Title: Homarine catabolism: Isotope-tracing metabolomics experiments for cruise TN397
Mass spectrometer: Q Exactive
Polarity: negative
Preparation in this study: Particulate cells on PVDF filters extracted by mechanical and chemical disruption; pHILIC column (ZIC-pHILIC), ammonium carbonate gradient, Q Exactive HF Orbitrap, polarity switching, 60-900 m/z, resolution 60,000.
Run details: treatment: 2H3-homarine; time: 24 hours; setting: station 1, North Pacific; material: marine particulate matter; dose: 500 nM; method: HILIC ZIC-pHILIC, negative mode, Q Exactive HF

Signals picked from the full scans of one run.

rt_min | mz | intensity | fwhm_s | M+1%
0.17 | 117.0910 | 8.1e4 | 39 | -
0.19 | 165.0774 | 1.2e5 | 27 | -
0.20 | 249.9701 | 2.1e5 | 84 | -
0.20 | 63.9913 | 1.7e5 | 11 | -
0.20 | 134.8936 | 1.6e5 | 34 | -
0.20 | 136.8907 | 6.6e4 | 9 | -
0.20 | 230.1047 | 5.5e4 | 16 | -
0.22 | 124.9830 | 6.4e4 | 6 | -
0.22 | 114.9348 | 6.4e4 | 17 | -
0.23 | 61.0359 | 1.1e5 | 9 | -
0.23 | 137.0710 | 5.7e4 | 17 | -
0.25 | 158.0715 | 1.0e5 | 19 | -
0.25 | 146.0543 | 6.9e4 | 30 | -
0.25 | 134.0588 | 6.2e4 | 15 | -
0.25 | 205.0729 | 4.0e4 | 9 | -
0.27 | 134.0713 | 2.4e5 | 12 | -
0.27 | 66.0165 | 7.4e4 | 5 | -
0.27 | 143.0353 | 5.4e4 | 7 | -
0.27 | 132.0192 | 5.2e4 | 4 | -
0.28 | 121.0590 | 5.2e4 | 14 | -
0.30 | 199.1699 | 6.8e4 | 9 | -
0.30 | 90.9702 | 6.7e4 | 5 | -
0.32 | 213.0891 | 1.1e5 | 8 | -
0.32 | 176.0822 | 7.5e4 | 32 | -
0.32 | 239.1398 | 6.7e4 | 12 | -
0.32 | 201.0889 | 6.6e4 | 8 | -
0.32 | 150.0300 | 5.6e4 | 7 | -
0.32 | 211.0734 | 4.8e4 | 15 | -
0.32 | 132.0386 | 4.8e4 | 8 | -
0.32 | 119.0478 | 4.5e4 | 7 | -
0.32 | 180.0773 | 3.9e4 | 8 | -
0.39 | 210.0592 | 3.4e5 | 19 | -
0.39 | 283.6374 | 6.7e4 | 28 | -
0.39 | 212.0175 | 6.1e4 | 6 | -
0.39 | 239.1058 | 6.0e4 | 39 | -
0.39 | 148.1124 | 5.7e4 | 5 | -
0.41 | 215.0737 | 2.0e5 | 20 | -
0.41 | 214.0808 | 1.7e5 | 10 | -
0.41 | 170.9962 | 5.9e4 | 11 | -
0.42 | 227.0576 | 6.5e4 | 17 | -
0.42 | 128.0092 | 5.0e4 | 6 | -
0.44 | 214.0799 | 1.6e5 | 28 | -
0.44 | 141.0006 | 1.4e5 | 26 | -
0.44 | 93.0193 | 6.7e4 | 12 | -
0.44 | 200.0572 | 4.6e4 | 18 | -
0.45 | 124.0505 | 3.8e5 | 15 | -
0.45 | 164.0821 | 9.7e4 | 13 | -
0.45 | 117.0449 | 7.9e4 | 7 | -
0.45 | 61.0361 | 7.8e4 | 12 | -
0.45 | 199.0733 | 7.6e4 | 5 | -
0.45 | 100.0029 | 6.5e4 | 28 | -
0.45 | 123.0077 | 5.4e4 | 10 | -
0.47 | 80.0242 | 7.2e4 | 5 | -
0.47 | 143.0353 | 7.2e4 | 14 | -
0.47 | 149.0824 | 7.0e4 | 25 | -
0.47 | 211.0734 | 5.9e4 | 49 | -
0.47 | 176.0573 | 4.8e4 | 5 | -
0.48 | 68.0242 | 9.0e4 | 40 | -
0.48 | 93.0195 | 7.5e4 | 11 | -
0.48 | 83.0432 | 5.3e4 | 5 | -
0.50 | 61.0272 | 1.1e5 | 22 | -
0.50 | 157.0113 | 9.0e4 | 21 | -
0.50 | 95.9749 | 7.2e4 | 22 | -
0.50 | 238.1276 | 5.3e4 | 14 | -
0.50 | 134.0461 | 4.0e4 | 12 | -
0.51 | 212.2356 | 9.5e4 | 5 | -
0.51 | 211.9112 | 6.8e4 | 5 | -
0.51 | 283.6295 | 5.0e4 | 5 | -
0.54 | 169.0512 | 9.5e4 | 25 | -
0.54 | 114.9346 | 6.7e4 | 10 | -
0.54 | 125.0710 | 6.3e4 | 12 | -
0.54 | 199.1698 | 5.9e4 | 6 | -
0.57 | 61.0039 | 6.7e4 | 18 | -
0.57 | 131.0433 | 4.6e4 | 13 | -
0.57 | 123.0302 | 4.2e4 | 9 | -
0.59 | 146.0714 | 2.3e5 | 13 | -
0.59 | 115.0290 | 8.9e4 | 34 | -
0.59 | 134.0588 | 6.9e4 | 8 | -
0.59 | 178.0615 | 5.5e4 | 8 | -
0.59 | 124.0538 | 4.6e4 | 6 | -
0.59 | 131.0603 | 4.2e4 | 9 | -
0.60 | 184.0622 | 1.3e5 | 9 | -
0.60 | 156.0559 | 9.5e4 | 26 | -
0.60 | 110.0712 | 6.6e4 | 38 | -
0.60 | 228.0886 | 6.5e4 | 29 | -
0.60 | 151.0504 | 5.5e4 | 31 | -
0.60 | 215.0092 | 4.5e4 | 7 | -
0.62 | 90.9701 | 4.1e4 | 9 | -
0.63 | 336.3276 | 6.6e4 | 11 | -
0.65 | 473.2827 | 5.6e4 | 19 | -
0.66 | 203.0932 | 1.0e5 | 8 | -
0.66 | 201.0888 | 6.8e4 | 14 | -
0.66 | 164.0457 | 6.4e4 | 10 | -
0.66 | 159.0304 | 5.7e4 | 6 | -
0.66 | 193.0726 | 5.5e4 | 9 | -
0.66 | 222.9695 | 3.9e4 | 5 | -
0.68 | 122.0348 | 4.0e5 | 12 | -
0.68 | 174.0778 | 1.3e5 | 16 | -
0.68 | 133.0590 | 1.2e5 | 17 | -
0.68 | 155.0353 | 6.6e4 | 31 | -
0.68 | 61.0061 | 5.8e4 | 9 | -
0.68 | 80.0242 | 5.8e4 | 5 | -
0.68 | 147.0303 | 5.7e4 | 43 | -
0.68 | 96.0443 | 5.7e4 | 19 | -
0.68 | 227.1047 | 5.6e4 | 6 | -
0.68 | 143.0354 | 5.6e4 | 6 | -
0.68 | 218.1046 | 4.7e4 | 5 | -
0.68 | 158.0544 | 4.7e4 | 10 | -
0.68 | 165.0405 | 4.3e4 | 9 | -
0.68 | 179.0567 | 4.0e4 | 13 | -
0.70 | 94.0035 | 8.5e4 | 9 | -
0.70 | 117.0198 | 8.4e4 | 12 | -
0.70 | 174.0665 | 6.9e4 | 20 | -
0.70 | 135.0384 | 4.4e4 | 7 | -
0.71 | 61.0174 | 4.0e5 | 7 | -
0.71 | 214.0807 | 1.3e5 | 31 | -
0.71 | 83.0432 | 5.6e4 | 44 | -
0.71 | 311.1689 | 4.0e4 | 13 | -
0.76 | 215.0093 | 3.7e4 | 6 | -
0.76 | 139.0615 | 3.7e4 | 6 | -
0.77 | 157.0114 | 5.5e4 | 7 | -
0.77 | 273.0765 | 3.8e4 | 9 | -
0.80 | 199.1700 | 5.4e4 | 6 | -
0.82 | 170.9961 | 6.1e4 | 38 | -
0.83 | 90.9701 | 4.5e4 | 15 | -
0.85 | 239.1398 | 7.6e4 | 55 | -
0.85 | 136.8907 | 4.1e4 | 7 | -
0.86 | 114.9350 | 7.0e4 | 17 | -
0.86 | 227.0369 | 4.3e4 | 11 | -
0.88 | 61.0271 | 1.0e5 | 37 | -
0.88 | 168.0770 | 4.2e4 | 7 | -
0.89 | 176.0934 | 4.7e4 | 8 | -
0.89 | 115.0138 | 4.6e4 | 5 | -
0.89 | 116.0342 | 4.3e4 | 12 | -
0.91 | 213.0890 | 9.5e4 | 9 | -
0.91 | 108.0450 | 4.8e4 | 7 | -
0.91 | 164.0650 | 4.1e4 | 5 | -
0.95 | 117.0186 | 4.5e4 | 10 | -
0.97 | 176.0571 | 6.0e4 | 6 | -
0.97 | 131.0433 | 4.5e4 | 11 | -
0.98 | 190.0727 | 1.5e5 | 11 | -
0.98 | 117.0194 | 7.0e4 | 11 | -
0.98 | 169.0512 | 6.9e4 | 22 | -
0.98 | 137.0710 | 5.8e4 | 17 | -
0.98 | 176.0823 | 5.8e4 | 18 | -
0.98 | 238.1275 | 5.3e4 | 37 | -
0.98 | 201.0888 | 4.7e4 | 12 | -
0.98 | 129.0297 | 4.5e4 | 20 | -
0.98 | 243.0997 | 4.1e4 | 6 | -
1.02 | 248.9010 | 4.0e4 | 6 | -
1.02 | 212.0172 | 3.9e4 | 10 | -
1.03 | 61.0018 | 2.7e5 | 9 | -
1.06 | 140.0455 | 1.3e5 | 7 | -
1.06 | 235.1212 | 9.8e4 | 65 | -
1.06 | 126.0299 | 8.7e4 | 13 | -
1.06 | 115.0502 | 8.0e4 | 10 | -
1.06 | 154.0612 | 7.6e4 | 23 | -
1.06 | 179.0568 | 6.7e4 | 10 | -
1.06 | 114.9351 | 5.9e4 | 12 | -
1.06 | 96.0192 | 4.9e4 | 23 | -
1.06 | 191.0568 | 4.8e4 | 10 | -
1.06 | 227.1046 | 4.3e4 | 25 | -
1.09 | 222.9695 | 3.8e4 | 16 | -
1.14 | 213.0886 | 8.6e4 | 17 | -
1.14 | 155.0355 | 6.4e4 | 27 | -
1.14 | 96.0443 | 5.9e4 | 26 | -
1.15 | 114.9350 | 6.5e4 | 5 | -
1.15 | 187.0731 | 5.3e4 | 14 | -
1.15 | 90.9701 | 3.7e4 | 6 | -
1.17 | 765.4826 | 8.8e4 | 4 | -
1.18 | 117.0195 | 7.5e4 | 6 | -
1.18 | 200.0573 | 4.9e4 | 6 | -
1.20 | 68.0242 | 6.1e4 | 12 | -
1.20 | 80.0242 | 5.6e4 | 15 | -
1.20 | 93.0276 | 5.5e4 | 6 | -
1.20 | 82.0479 | 5.2e4 | 7 | -
1.20 | 137.0710 | 4.4e4 | 12 | -
1.20 | 164.0572 | 3.9e4 | 7 | -
1.21 | 61.0045 | 6.6e4 | 10 | -
1.23 | 178.0728 | 4.4e4 | 5 | -
1.23 | 201.0890 | 4.2e4 | 6 | -
1.23 | 134.0461 | 4.1e4 | 6 | -
1.24 | 429.0731 | 5.2e4 | 11 | -
1.24 | 116.0342 | 5.2e4 | 7 | -
1.24 | 311.1689 | 4.2e4 | 11 | -
1.26 | 351.0450 | 3.4e5 | 7 | -
1.26 | 365.0605 | 1.9e5 | 7 | -
1.26 | 379.0762 | 7.6e4 | 7 | -
1.26 | 273.0764 | 3.8e4 | 9 | -
1.27 | 349.2022 | 1.9e5 | 10 | -
1.29 | 61.0359 | 8.9e4 | 45 | -
1.29 | 239.1286 | 5.8e4 | 13 | -
1.29 | 157.0114 | 4.7e4 | 8 | -
1.31 | 301.0482 | 3.2e5 | 7 | -
1.31 | 61.0014 | 2.8e5 | 21 | -
1.31 | 315.0640 | 2.2e5 | 7 | -
1.31 | 287.0325 | 1.9e5 | 6 | -
1.31 | 61.0271 | 1.1e5 | 18 | -
1.31 | 445.2111 | 5.6e4 | 8 | -
1.31 | 315.1603 | 4.9e4 | 7 | -
